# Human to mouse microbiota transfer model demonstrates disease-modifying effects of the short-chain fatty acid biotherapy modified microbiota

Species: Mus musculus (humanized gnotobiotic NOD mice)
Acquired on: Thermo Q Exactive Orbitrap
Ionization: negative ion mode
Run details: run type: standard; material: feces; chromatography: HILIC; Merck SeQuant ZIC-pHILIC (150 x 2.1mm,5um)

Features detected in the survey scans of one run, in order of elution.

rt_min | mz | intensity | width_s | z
8.66 | 280.965 | 4.5e4 | 8 | -
8.66 | 294.886 | 3.5e4 | 23 | -
8.66 | 246.942 | 3.4e4 | 14 | -
8.66 | 123.009 | 3.3e4 | 20 | -
8.66 | 1014.668 | 3.3e4 | 11 | -
8.68 | 456.833 | 1.5e5 | 99 | -
8.68 | 87.009 | 8.9e4 | 14 | -
8.68 | 214.994 | 6.1e4 | 14 | -
8.68 | 394.035 | 5.3e4 | 18 | -
8.68 | 568.832 | 5.0e4 | 17 | -
8.69 | 328.064 | 1.3e5 | 16 | 1
8.69 | 288.071 | 1.1e5 | 14 | -
8.69 | 267.093 | 1.1e5 | 15 | -
8.69 | 237.002 | 7.5e4 | 11 | -
8.69 | 323.098 | 4.4e4 | 19 | -
8.69 | 419.873 | 4.2e4 | 24 | -
8.69 | 372.859 | 4.1e4 | 11 | -
8.69 | 261.137 | 4.0e4 | 19 | -
8.71 | 237.997 | 1.6e5 | 14 | -
8.71 | 350.072 | 1.4e5 | 16 | -
8.71 | 302.066 | 8.6e4 | 18 | -
8.71 | 483.947 | 7.4e4 | 25 | -
8.71 | 335.899 | 6.7e4 | 101 | -
8.71 | 434.027 | 5.3e4 | 13 | -
8.71 | 410.825 | 5.0e4 | 27 | -
8.71 | 272.019 | 4.6e4 | 28 | -
8.71 | 299.883 | 4.4e4 | 17 | -
8.71 | 332.062 | 3.8e4 | 14 | -
8.72 | 152.012 | 1.5e5 | 13 | -
8.72 | 200.002 | 1.2e5 | 12 | -
8.72 | 110.033 | 1.2e5 | 11 | -
8.72 | 153.046 | 1.1e5 | 11 | -
8.72 | 193.012 | 6.3e4 | 13 | -
8.72 | 307.072 | 5.3e4 | 17 | -
8.72 | 379.881 | 5.1e4 | 42 | -
8.72 | 432.815 | 4.3e4 | 19 | -
8.72 | 646.779 | 4.1e4 | 25 | -
8.72 | 178.815 | 3.4e4 | 29 | -
8.74 | 522.805 | 1.4e5 | 100 | -
8.74 | 377.983 | 1.1e5 | 102 | -
8.74 | 330.088 | 5.1e4 | 19 | -
8.74 | 292.192 | 4.4e4 | 24 | -
8.74 | 507.834 | 3.9e4 | 27 | -
8.74 | 523.939 | 3.8e4 | 26 | -
8.74 | 85.029 | 3.4e4 | 18 | -
8.75 | 100.996 | 4.3e4 | 8 | -
8.75 | 122.033 | 4.2e4 | 19 | -
8.75 | 109.026 | 3.6e4 | 8 | -
8.75 | 123.989 | 3.5e4 | 127 | -
8.77 | 417.975 | 8.5e4 | 96 | -
8.77 | 152.992 | 7.8e4 | 19 | -
8.77 | 605.355 | 5.6e4 | 14 | -
8.77 | 344.854 | 4.8e4 | 28 | -
8.78 | 194.068 | 1.2e5 | 16 | -
8.78 | 312.011 | 1.1e5 | 107 | -
8.78 | 288.156 | 9.2e4 | 59 | -
8.78 | 215.129 | 6.2e4 | 11 | -
8.78 | 336.898 | 5.3e4 | 33 | -
8.78 | 215.056 | 4.8e4 | 18 | -
8.78 | 212.835 | 4.7e4 | 9 | -
8.78 | 288.897 | 4.7e4 | 15 | -
8.78 | 534.816 | 3.7e4 | 9 | -
8.78 | 418.841 | 3.4e4 | 24 | -
8.80 | 143.035 | 1.4e5 | 19 | -
8.80 | 312.876 | 3.4e4 | 51 | -
8.85 | 366.844 | 3.3e4 | 16 | -
8.86 | 106.041 | 2.0e5 | 5 | -
8.86 | 172.958 | 1.7e5 | 57 | -
8.86 | 109.041 | 1.6e5 | 4 | -
8.86 | 163.062 | 8.6e4 | 7 | -
8.86 | 145.051 | 7.9e4 | 4 | -
8.86 | 159.066 | 7.7e4 | 17 | -
8.86 | 116.928 | 7.6e4 | 136 | -
8.86 | 131.036 | 6.0e4 | 4 | -
8.86 | 165.041 | 4.1e4 | 21 | -
8.86 | 147.066 | 3.5e4 | 26 | -
8.89 | 312.077 | 1.2e5 | 16 | -
8.91 | 234.041 | 9.8e4 | 17 | -
8.91 | 145.971 | 8.7e4 | 105 | -
8.96 | 190.051 | 2.0e5 | 19 | -
8.96 | 116.050 | 5.2e4 | 16 | -
8.96 | 256.023 | 3.9e4 | 13 | -
8.96 | 132.045 | 3.6e4 | 21 | -
8.97 | 139.007 | 5.9e4 | 33 | -
8.97 | 100.993 | 3.3e4 | 12 | -
8.99 | 221.067 | 7.7e4 | 27 | -
8.99 | 130.023 | 4.2e4 | 15 | -
8.99 | 193.989 | 4.1e4 | 13 | -
8.99 | 624.342 | 3.7e4 | 13 | -
9.04 | 299.954 | 3.6e4 | 12 | -
9.05 | 170.046 | 4.6e4 | 18 | -
9.07 | 290.088 | 1.3e5 | 18 | 1
9.07 | 100.976 | 3.9e4 | 34 | -
9.09 | 405.846 | 5.8e4 | 86 | -
9.09 | 156.067 | 3.4e4 | 66 | -
9.10 | 345.379 | 3.4e4 | 30 | -
9.12 | 134.027 | 5.4e4 | 5 | -
9.13 | 187.109 | 1.7e5 | 25 | -
9.13 | 106.041 | 1.2e5 | 7 | -
9.15 | 130.066 | 9.4e4 | 14 | -
9.15 | 450.815 | 3.2e4 | 28 | -
9.17 | 144.067 | 4.3e4 | 23 | -
9.17 | 478.834 | 4.0e4 | 43 | -
9.17 | 368.383 | 3.5e4 | 46 | -
9.21 | 206.047 | 1.2e5 | 265 | -
9.21 | 333.886 | 5.7e4 | 21 | -
9.21 | 343.072 | 5.4e4 | 15 | -
9.21 | 320.902 | 5.3e4 | 32 | -
9.23 | 218.009 | 1.6e5 | 20 | -
9.23 | 336.897 | 5.6e4 | 31 | -
9.23 | 220.006 | 5.5e4 | 16 | -
9.23 | 589.911 | 4.7e4 | 82 | -
9.23 | 439.852 | 3.4e4 | 17 | -
9.24 | 375.868 | 9.4e4 | 62 | -
9.24 | 156.029 | 8.6e4 | 15 | -
9.24 | 373.224 | 4.8e4 | 27 | -
9.24 | 523.819 | 4.0e4 | 18 | -
9.24 | 414.850 | 3.9e4 | 15 | -
9.24 | 447.834 | 3.4e4 | 48 | -
9.24 | 406.870 | 3.4e4 | 25 | -
9.24 | 308.884 | 3.4e4 | 66 | -
9.24 | 587.801 | 3.4e4 | 11 | -
9.24 | 1030.640 | 3.2e4 | 54 | -
9.26 | 840.698 | 8.6e4 | 80 | -
9.26 | 174.040 | 5.3e4 | 16 | -
9.26 | 381.870 | 4.4e4 | 20 | -
9.28 | 170.024 | 2.2e5 | 16 | -
9.28 | 110.976 | 1.7e5 | 13 | -
9.28 | 134.061 | 1.1e5 | 6 | -
9.28 | 107.036 | 8.8e4 | 17 | -
9.28 | 213.973 | 8.3e4 | 15 | -
9.28 | 210.080 | 3.4e4 | 63 | -
9.29 | 134.056 | 1.4e5 | 11 | -
9.29 | 172.021 | 8.7e4 | 13 | -
9.29 | 215.971 | 7.1e4 | 21 | -
9.29 | 458.828 | 6.8e4 | 63 | -
9.29 | 231.945 | 6.7e4 | 15 | -
9.29 | 317.067 | 6.7e4 | 22 | -
9.29 | 393.200 | 4.1e4 | 33 | -
9.29 | 233.943 | 3.7e4 | 19 | -
9.31 | 134.037 | 2.0e5 | 13 | -
9.31 | 734.733 | 6.7e4 | 90 | -
9.31 | 373.885 | 5.8e4 | 26 | -
9.31 | 227.093 | 3.8e4 | 25 | -
9.31 | 613.798 | 3.8e4 | 43 | -
9.31 | 453.850 | 3.6e4 | 8 | -
9.31 | 609.788 | 3.5e4 | 76 | -
9.32 | 640.778 | 4.9e4 | 33 | -
9.32 | 818.709 | 4.7e4 | 13 | -
9.32 | 559.813 | 4.5e4 | 50 | -
9.32 | 361.869 | 4.4e4 | 39 | -
9.34 | 166.018 | 1.8e5 | 14 | -
9.34 | 584.798 | 3.7e4 | 31 | -
9.34 | 696.774 | 3.3e4 | 9 | -
9.36 | 208.061 | 1.1e5 | 23 | -
9.36 | 142.051 | 7.8e4 | 29 | -
9.36 | 95.014 | 5.6e4 | 14 | -
9.36 | 470.838 | 5.1e4 | 17 | -
9.37 | 100.993 | 3.9e4 | 18 | -
9.39 | 454.148 | 8.9e4 | 17 | 1
9.39 | 134.033 | 7.6e4 | 8 | -
9.39 | 556.803 | 4.3e4 | 58 | -
9.40 | 139.003 | 1.2e5 | 13 | -
9.40 | 134.064 | 1.1e5 | 9 | -
9.40 | 94.990 | 5.5e4 | 15 | -
9.43 | 408.855 | 1.2e5 | 94 | -
9.43 | 203.032 | 9.4e4 | 14 | -
9.43 | 386.869 | 3.3e4 | 46 | -
9.45 | 417.856 | 1.3e5 | 74 | -
9.45 | 226.570 | 7.1e4 | 17 | -
9.45 | 425.843 | 6.1e4 | 24 | -
9.45 | 308.997 | 4.3e4 | 15 | -
9.45 | 348.989 | 3.8e4 | 17 | -
9.45 | 313.910 | 3.4e4 | 35 | -
9.45 | 243.024 | 3.4e4 | 10 | -
9.48 | 450.843 | 9.7e4 | 55 | -
9.48 | 564.793 | 4.5e4 | 41 | -
9.50 | 225.023 | 5.7e4 | 31 | -
9.50 | 163.040 | 5.6e4 | 15 | -
9.50 | 407.914 | 4.0e4 | 11 | -
9.50 | 401.369 | 3.8e4 | 15 | -
9.51 | 259.119 | 1.2e5 | 15 | -
9.51 | 662.764 | 3.7e4 | 58 | -
9.51 | 361.093 | 3.3e4 | 42 | -
9.53 | 110.958 | 1.2e5 | 13 | -
9.55 | 208.110 | 5.5e4 | 17 | -
9.55 | 478.834 | 3.7e4 | 47 | -
9.56 | 389.877 | 6.9e4 | 65 | -
9.58 | 417.228 | 5.8e4 | 17 | -
9.58 | 275.071 | 4.8e4 | 12 | -
9.63 | 503.823 | 6.0e4 | 41 | -
9.63 | 372.859 | 5.2e4 | 14 | 1
9.63 | 579.813 | 3.7e4 | 47 | -
9.66 | 139.007 | 6.0e4 | 68 | -
9.66 | 243.033 | 3.6e4 | 26 | -
9.69 | 908.704 | 4.5e4 | 92 | -
9.74 | 652.787 | 7.2e4 | 62 | -
9.74 | 121.041 | 3.3e4 | 66 | -
9.77 | 160.040 | 1.6e5 | 13 | -
9.77 | 93.001 | 4.9e4 | 17 | -
9.79 | 693.892 | 4.2e4 | 18 | -
9.79 | 565.946 | 3.5e4 | 17 | -
9.82 | 415.993 | 7.3e4 | 15 | -
9.82 | 627.920 | 5.9e4 | 19 | -
9.83 | 481.964 | 1.1e5 | 14 | -
9.83 | 521.956 | 8.8e4 | 17 | -
9.85 | 204.064 | 1.8e5 | 17 | -
9.85 | 137.024 | 1.8e5 | 15 | -
9.85 | 249.048 | 9.4e4 | 15 | -
9.85 | 376.000 | 6.0e4 | 12 | -
9.85 | 758.752 | 3.7e4 | 38 | -
9.85 | 438.408 | 3.5e4 | 22 | -
9.85 | 375.159 | 3.4e4 | 14 | -
9.87 | 248.054 | 2.2e5 | 17 | -
9.87 | 351.132 | 1.2e5 | 11 | 1
9.87 | 147.045 | 7.5e4 | 15 | -
9.87 | 401.848 | 3.7e4 | 25 | -
9.87 | 581.912 | 3.5e4 | 13 | -
9.88 | 100.974 | 5.7e4 | 5 | -
9.88 | 164.048 | 3.9e4 | 12 | -
9.90 | 587.929 | 8.8e4 | 17 | -
9.93 | 190.051 | 5.4e4 | 13 | -
9.95 | 100.979 | 3.9e4 | 13 | -
9.96 | 187.025 | 6.5e4 | 12 | -
9.99 | 182.046 | 4.3e4 | 10 | -
9.99 | 194.046 | 3.9e4 | 15 | -
10.01 | 169.929 | 3.5e4 | 17 | -
10.03 | 201.113 | 1.0e5 | 15 | -
10.03 | 100.993 | 4.3e4 | 25 | -
10.06 | 167.932 | 9.8e4 | 27 | -
10.07 | 535.290 | 1.8e5 | 29 | -
10.07 | 359.906 | 5.6e4 | 18 | -
10.07 | 487.861 | 4.9e4 | 19 | -
10.09 | 537.288 | 5.7e4 | 28 | -
10.09 | 761.471 | 3.7e4 | 20 | -
10.09 | 457.885 | 3.3e4 | 16 | -
10.11 | 135.045 | 7.1e4 | 66 | -
10.11 | 392.892 | 6.8e4 | 16 | -
10.11 | 339.910 | 6.6e4 | 18 | -
10.11 | 514.895 | 5.3e4 | 15 | -
10.11 | 424.908 | 4.8e4 | 16 | -
10.11 | 175.061 | 3.8e4 | 15 | -
10.12 | 437.887 | 1.4e5 | 20 | -
10.12 | 158.016 | 7.2e4 | 16 | -
10.12 | 401.893 | 6.9e4 | 15 | -
10.12 | 412.889 | 5.8e4 | 15 | -
10.12 | 242.946 | 5.7e4 | 11 | -
10.12 | 536.293 | 5.5e4 | 19 | -
10.12 | 445.874 | 5.4e4 | 19 | -
10.12 | 468.889 | 5.2e4 | 14 | -
10.12 | 452.924 | 4.7e4 | 16 | -
10.12 | 494.902 | 4.5e4 | 11 | -
10.12 | 431.868 | 4.3e4 | 48 | -
10.12 | 332.424 | 4.2e4 | 12 | 2
10.12 | 430.942 | 3.4e4 | 15 | -
10.14 | 298.937 | 2.0e5 | 18 | -
10.14 | 219.014 | 1.9e5 | 15 | -
10.14 | 335.956 | 1.0e5 | 11 | -
10.14 | 295.928 | 9.3e4 | 16 | -
10.14 | 580.870 | 7.8e4 | 18 | -
10.14 | 348.911 | 6.8e4 | 18 | -
10.14 | 442.979 | 6.1e4 | 11 | -
10.14 | 318.944 | 4.2e4 | 15 | -
10.14 | 135.023 | 4.1e4 | 11 | -
10.14 | 376.929 | 3.3e4 | 13 | -
10.15 | 351.919 | 1.9e5 | 19 | -
10.15 | 220.009 | 1.6e5 | 14 | -
10.15 | 388.938 | 9.3e4 | 11 | -
10.15 | 381.897 | 8.9e4 | 21 | -
10.15 | 377.008 | 6.0e4 | 11 | -
10.15 | 293.052 | 5.4e4 | 11 | -
10.15 | 282.974 | 4.6e4 | 11 | -
10.15 | 362.924 | 4.3e4 | 14 | -
10.15 | 482.893 | 3.8e4 | 11 | -
10.15 | 482.972 | 3.6e4 | 13 | -
10.15 | 100.974 | 3.4e4 | 20 | -
10.15 | 190.989 | 3.3e4 | 16 | -
10.17 | 236.998 | 1.8e5 | 16 | -
10.17 | 278.940 | 1.5e5 | 18 | 2
10.17 | 404.900 | 1.4e5 | 19 | -
10.17 | 342.962 | 1.1e5 | 16 | -
10.17 | 337.015 | 8.9e4 | 11 | -
10.17 | 136.028 | 8.4e4 | 16 | -
10.17 | 421.924 | 7.8e4 | 11 | -
10.17 | 240.995 | 5.8e4 | 14 | -
10.17 | 134.023 | 5.1e4 | 13 | -
10.17 | 315.034 | 5.0e4 | 12 | -
10.17 | 686.832 | 4.6e4 | 14 | -
10.17 | 402.917 | 4.5e4 | 16 | -
10.17 | 365.933 | 4.5e4 | 9 | -
10.17 | 280.988 | 4.3e4 | 14 | -
10.17 | 418.916 | 4.1e4 | 11 | -
10.17 | 527.886 | 3.5e4 | 11 | -
10.17 | 385.406 | 3.4e4 | 14 | -
10.19 | 328.914 | 1.0e5 | 17 | -
10.19 | 315.960 | 9.3e4 | 11 | -
10.19 | 490.875 | 8.1e4 | 17 | -
10.19 | 346.960 | 6.3e4 | 16 | -
10.19 | 434.878 | 6.2e4 | 18 | -
10.19 | 320.932 | 5.3e4 | 13 | -
10.19 | 373.913 | 4.6e4 | 18 | -
10.19 | 296.953 | 3.5e4 | 13 | -
10.20 | 384.904 | 2.0e5 | 19 | -
10.20 | 119.035 | 9.0e4 | 24 | -
10.20 | 275.932 | 8.8e4 | 15 | -
10.20 | 596.838 | 3.9e4 | 22 | -
10.22 | 441.919 | 5.5e4 | 13 | -
10.23 | 454.874 | 5.3e4 | 19 | -
10.23 | 498.855 | 3.4e4 | 18 | -
10.25 | 426.898 | 4.1e4 | 18 | -
10.27 | 106.041 | 2.1e5 | 5 | -
10.28 | 213.023 | 8.3e4 | 15 | -
10.30 | 344.096 | 1.1e5 | 13 | -
10.30 | 472.042 | 3.4e4 | 15 | -
10.31 | 383.473 | 3.5e4 | 13 | -
10.31 | 366.078 | 3.3e4 | 11 | -
10.33 | 100.974 | 3.5e4 | 5 | -
10.33 | 386.869 | 3.4e4 | 24 | -
10.35 | 523.820 | 5.0e4 | 20 | -
10.35 | 439.853 | 3.5e4 | 21 | -
10.36 | 559.813 | 3.9e4 | 36 | -
10.38 | 100.993 | 4.4e4 | 14 | -
10.38 | 100.974 | 3.8e4 | 6 | -
10.39 | 275.114 | 4.4e4 | 17 | -
10.39 | 320.902 | 3.4e4 | 19 | -
10.41 | 609.789 | 4.4e4 | 16 | -
10.41 | 243.087 | 3.4e4 | 37 | -
10.41 | 308.884 | 3.3e4 | 35 | -
10.41 | 353.889 | 3.2e4 | 34 | -
10.43 | 124.017 | 4.5e4 | 12 | -
10.43 | 640.778 | 3.7e4 | 32 | -
10.43 | 425.843 | 3.3e4 | 35 | -
10.44 | 718.761 | 1.3e5 | 30 | -
10.44 | 198.004 | 8.4e4 | 14 | -
10.44 | 646.778 | 3.4e4 | 20 | -
10.44 | 478.833 | 3.4e4 | 20 | -
10.46 | 117.036 | 5.7e4 | 12 | -
10.46 | 556.804 | 3.9e4 | 11 | -
10.47 | 212.018 | 4.1e4 | 11 | -
10.47 | 361.946 | 3.5e4 | 15 | -
10.49 | 470.838 | 6.0e4 | 12 | -
10.49 | 622.753 | 3.3e4 | 33 | -
10.49 | 758.752 | 3.3e4 | 24 | -
10.51 | 214.070 | 1.0e5 | 15 | -
10.51 | 190.010 | 4.4e4 | 14 | -
10.51 | 564.793 | 3.6e4 | 32 | -
10.52 | 163.025 | 1.1e5 | 14 | -
10.52 | 150.017 | 1.0e5 | 14 | -
10.52 | 170.080 | 8.3e4 | 16 | -
10.52 | 255.981 | 5.0e4 | 13 | -
10.52 | 299.066 | 5.0e4 | 15 | -
10.52 | 252.124 | 4.7e4 | 35 | -
10.52 | 283.164 | 4.0e4 | 12 | -
10.52 | 215.065 | 3.6e4 | 18 | -
10.54 | 239.086 | 7.4e4 | 17 | -
10.54 | 908.705 | 5.9e4 | 29 | -
10.54 | 553.943 | 4.4e4 | 17 | -
10.55 | 238.095 | 1.6e5 | 17 | -
10.55 | 109.041 | 8.6e4 | 5 | -
10.55 | 98.025 | 7.4e4 | 4 | -
10.55 | 100.003 | 4.3e4 | 6 | -
10.57 | 299.092 | 5.0e4 | 15 | -
10.57 | 712.745 | 3.8e4 | 30 | -
10.58 | 487.973 | 3.4e4 | 17 | -
10.60 | 116.072 | 4.9e4 | 27 | -
10.60 | 818.709 | 3.8e4 | 29 | -
10.62 | 314.124 | 9.9e4 | 41 | -
10.62 | 405.030 | 5.2e4 | 15 | -
10.63 | 512.967 | 9.8e4 | 19 | -
10.63 | 652.787 | 7.3e4 | 23 | -
10.63 | 802.740 | 4.1e4 | 32 | -
10.63 | 613.798 | 3.4e4 | 28 | -
10.63 | 523.819 | 3.3e4 | 9 | -
10.63 | 147.030 | 3.2e4 | 40 | -
10.65 | 129.103 | 6.3e4 | 24 | -
10.65 | 618.931 | 5.2e4 | 18 | -
10.65 | 100.979 | 4.1e4 | 20 | -
10.66 | 407.003 | 1.4e5 | 21 | -
10.66 | 341.032 | 1.1e5 | 23 | -
10.66 | 596.949 | 4.7e4 | 14 | -
10.68 | 301.039 | 1.5e5 | 23 | -
10.68 | 446.996 | 8.7e4 | 19 | -
10.68 | 1036.649 | 4.3e4 | 26 | -
10.68 | 400.925 | 3.5e4 | 18 | -
10.68 | 456.918 | 3.2e4 | 16 | -
10.70 | 257.076 | 1.4e5 | 22 | -
10.70 | 108.038 | 9.5e4 | 17 | -
10.70 | 154.989 | 9.3e4 | 8 | -
10.70 | 112.017 | 6.0e4 | 15 | -
10.70 | 552.958 | 4.2e4 | 13 | -
10.71 | 258.070 | 3.3e4 | 23 | -
10.73 | 109.041 | 6.9e4 | 5 | -
10.73 | 372.899 | 4.5e4 | 8 | -
10.73 | 447.876 | 4.3e4 | 13 | -
10.73 | 385.021 | 4.3e4 | 18 | -
10.73 | 328.975 | 3.6e4 | 16 | -
10.73 | 403.935 | 3.3e4 | 19 | -
10.74 | 155.023 | 2.0e5 | 15 | -
10.74 | 154.999 | 1.9e5 | 15 | -
10.74 | 154.985 | 1.6e5 | 7 | -
